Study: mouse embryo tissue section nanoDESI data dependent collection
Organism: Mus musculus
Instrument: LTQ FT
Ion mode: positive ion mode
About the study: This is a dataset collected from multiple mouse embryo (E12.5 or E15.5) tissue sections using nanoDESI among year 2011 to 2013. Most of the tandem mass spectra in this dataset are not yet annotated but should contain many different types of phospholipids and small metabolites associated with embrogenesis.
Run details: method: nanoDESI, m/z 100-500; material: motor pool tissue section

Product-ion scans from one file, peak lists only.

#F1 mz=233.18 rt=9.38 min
> 85.0235 5
> 96.9677 10
> 114.9634 10
> 136.9985 5
> 149.9240 19
> 150.9225 100
> 164.1635 4
> 165.0410 13
> 173.0099 21
> 174.1729 4
> 188.0391 3
> 189.0560 4
> 191.0192 6
> 196.8361 51
> 200.1187 5
> 201.1557 7
> 214.2502 6
> 215.0824 13
> 216.1606 5

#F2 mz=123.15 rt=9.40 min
> 103.9831 100
> 105.0929 19
> 105.9458 9
> 108.1413 6

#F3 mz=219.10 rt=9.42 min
> 135.9998 4
> 136.8745 17
> 149.9553 5
> 156.8455 100
> 158.8858 11
> 199.9576 4
> 201.0553 5

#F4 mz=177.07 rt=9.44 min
> 60.0523 11
> 61.0859 4
> 63.0592 4
> 116.0763 6
> 117.0998 16
> 130.1230 7
> 131.0095 15
> 131.9477 69
> 133.0988 4
> 133.9852 100
> 135.0717 4
> 149.0667 8
> 158.0465 58
> 159.0384 69
> 159.9470 84
> 161.0692 7

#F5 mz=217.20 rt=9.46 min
> 128.1519 5
> 135.0918 4
> 142.1756 4
> 156.8390 100
> 180.8618 10
> 198.1237 15
> 199.0994 7
> 200.0724 8

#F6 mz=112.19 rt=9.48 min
> 69.0691 100
> 70.1818 5
> 84.1777 80
> 95.1944 25
> 104.0536 13

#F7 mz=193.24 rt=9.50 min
> 134.0190 4
> 134.9691 12
> 149.9175 11
> 173.9414 100
> 174.9769 31
> 175.9642 7
> 176.9142 5

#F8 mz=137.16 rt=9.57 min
> 69.0808 44
> 78.9108 100
> 80.9952 4
> 93.0213 52
> 118.0782 4
> 121.0791 5

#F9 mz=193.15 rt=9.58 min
> 134.0625 6
> 135.0268 11
> 149.9648 14
> 173.9796 100
> 174.9607 31
> 176.0002 6
> 177.0424 4

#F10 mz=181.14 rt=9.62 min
> 112.8890 32
> 114.1280 4
> 119.9711 5
> 122.9907 100
> 135.9698 56
> 136.9972 13
> 137.9902 6
> 149.0433 5
> 151.9287 3
> 163.0669 13

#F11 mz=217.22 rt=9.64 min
> 127.0545 4
> 128.1594 6
> 135.0594 3
> 156.8170 100
> 180.9063 5
> 184.1386 4
> 198.0904 14
> 199.1441 9
> 200.1892 13

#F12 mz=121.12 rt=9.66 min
> 61.0444 4
> 63.0869 29
> 77.0693 33
> 102.0400 100

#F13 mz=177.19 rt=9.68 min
> 63.0265 6
> 116.1364 4
> 117.0594 11
> 131.1317 15
> 131.9567 73
> 133.0471 5
> 134.1071 73
> 135.1185 5
> 149.1020 5
> 158.0799 58
> 159.0225 64
> 160.0211 100
> 161.0670 21

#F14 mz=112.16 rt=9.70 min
> 69.0633 80
> 84.1271 100
> 89.8630 10
> 95.2216 8

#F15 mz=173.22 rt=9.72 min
> 90.9740 5
> 104.9354 15
> 111.9689 12
> 112.8638 7
> 114.8583 10
> 141.1125 4
> 153.9663 100
> 155.0626 30

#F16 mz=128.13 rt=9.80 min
> 82.0453 21
> 84.0527 100
> 86.0950 3
> 103.0661 6
> 109.1350 9
> 110.0992 19

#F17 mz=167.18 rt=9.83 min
> 69.0156 9
> 107.0381 3
> 109.0205 4
> 120.1089 7
> 122.0613 16
> 123.0522 5
> 134.9975 100
> 135.9445 24
> 139.0755 7
> 149.1144 4

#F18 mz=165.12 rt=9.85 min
> 82.9097 8
> 104.9298 7
> 119.9577 37
> 120.9159 100
> 122.0408 3
> 146.9593 4
> 152.9331 11

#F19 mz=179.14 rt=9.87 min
> 62.9381 29
> 79.0896 4
> 84.0601 17
> 101.0356 5
> 118.0451 4
> 119.0789 3
> 120.1000 17
> 121.1346 5
> 122.0457 5
> 133.0904 10
> 134.1015 11
> 135.0674 6
> 136.0012 19
> 137.1403 6
> 147.0693 7
> 149.9846 3
> 160.0432 9
> 161.0256 100
> 162.0864 12

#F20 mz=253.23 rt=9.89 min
> 112.1051 9
> 129.0446 57
> 136.0290 5
> 165.0704 3
> 169.9686 18
> 179.0971 100
> 184.1966 4
> 192.0000 7
> 193.0202 12
> 194.0286 16
> 195.0445 16
> 207.2523 4
> 208.0873 4
> 211.1086 4
> 216.0647 22
> 220.1546 4
> 221.2307 6
> 234.0633 14
> 235.1611 10

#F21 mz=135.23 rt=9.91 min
> 86.0173 20
> 102.0709 100
> 103.0634 5
> 116.1590 6
> 116.9776 9

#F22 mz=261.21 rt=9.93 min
> 97.0338 9
> 112.9324 23
> 134.1079 4
> 150.1055 4
> 165.0446 6
> 168.0367 6
> 177.9719 4
> 185.9709 21
> 187.0220 5
> 189.1949 3
> 192.0763 4
> 198.9249 9
> 200.0190 6
> 200.8818 59
> 201.8691 100
> 202.9816 28
> 203.9056 6
> 216.0667 4
> 223.9361 44
> 228.0388 4
> 229.1285 6
> 242.1026 12
> 243.0415 6
> 244.2489 4

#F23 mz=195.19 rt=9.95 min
> 78.9586 4
> 112.8516 100
> 120.9211 15
> 123.0675 8
> 134.1434 6
> 134.9925 12
> 136.0173 18
> 136.9724 10
> 139.0174 4
> 149.0824 6
> 151.9179 19
> 163.0178 41
> 165.1391 3
> 176.0302 12
> 176.9733 37
> 178.0083 12

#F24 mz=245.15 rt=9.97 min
> 81.0147 4
> 112.8933 9
> 140.9980 9
> 155.0227 6
> 156.0506 3
> 162.9759 3
> 173.0010 20
> 176.0404 5
> 184.8771 96
> 185.9136 100
> 186.9702 7
> 188.0337 5
> 201.0074 5
> 207.8935 21
> 212.0313 6
> 213.1457 4
> 226.1941 12
> 227.1225 7

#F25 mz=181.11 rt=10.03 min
> 69.0358 4
> 101.0112 3
> 112.8647 36
> 120.1277 11
> 121.1088 4
> 122.9880 100
> 135.8816 69
> 137.0146 12
> 138.1259 4
> 149.0840 5
> 162.0614 3
> 162.9354 14

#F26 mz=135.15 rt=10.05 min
> 102.0326 100
> 103.0663 5
> 116.1056 9
> 116.9339 10

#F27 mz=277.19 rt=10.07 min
> 112.9317 24
> 134.0619 7
> 136.1229 12
> 150.0517 24
> 151.0519 7
> 164.0050 11
> 164.9229 25
> 181.0100 10
> 189.1365 7
> 192.0894 7
> 194.0550 22
> 201.8763 100
> 202.9809 24
> 204.0307 5
> 205.1567 11
> 208.0629 35
> 214.9256 46
> 215.9964 8
> 218.1857 7
> 219.0511 52
> 231.1402 10
> 232.2335 14
> 238.8703 5
> 239.8676 52
> 244.1969 11
> 245.2046 32
> 258.1096 22
> 259.2235 27

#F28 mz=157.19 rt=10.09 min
> 72.0235 7
> 74.0760 12
> 85.0682 39
> 97.0156 8
> 110.0667 5
> 111.9462 100
> 112.9979 4
> 114.0085 5
> 124.9586 5

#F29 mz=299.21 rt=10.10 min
> 134.9429 11
> 165.0420 4
> 166.0199 6
> 166.9875 11
> 180.9992 8
> 186.0974 19
> 187.0333 4
> 202.0074 4
> 211.0371 71
> 215.8567 5
> 216.9738 15
> 223.9539 8
> 225.0380 32
> 230.0314 6
> 230.9410 7
> 239.0021 7
> 239.8913 18
> 241.0714 5
> 242.0649 4
> 243.1620 5
> 253.0762 7
> 255.2165 5
> 260.8561 5
> 263.0844 7
> 267.1395 7
> 271.0473 100
> 272.0167 6
> 281.1274 14

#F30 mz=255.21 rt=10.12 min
> 112.8615 36
> 114.9362 21
> 123.0804 12
> 129.0647 15
> 130.0992 18
> 136.0467 6
> 164.9474 11
> 177.9921 6
> 179.1129 21
> 180.0814 62
> 181.0044 11
> 183.0564 10
> 184.1128 5
> 185.8940 37
> 187.0622 12
> 192.9167 17
> 195.0175 29
> 196.0111 14
> 196.8537 100
> 208.1113 6
> 210.9731 16
> 213.0611 11
> 216.0027 6
> 222.1801 8
> 223.1389 10
> 236.0418 14
> 237.0447 12
> 237.9845 17
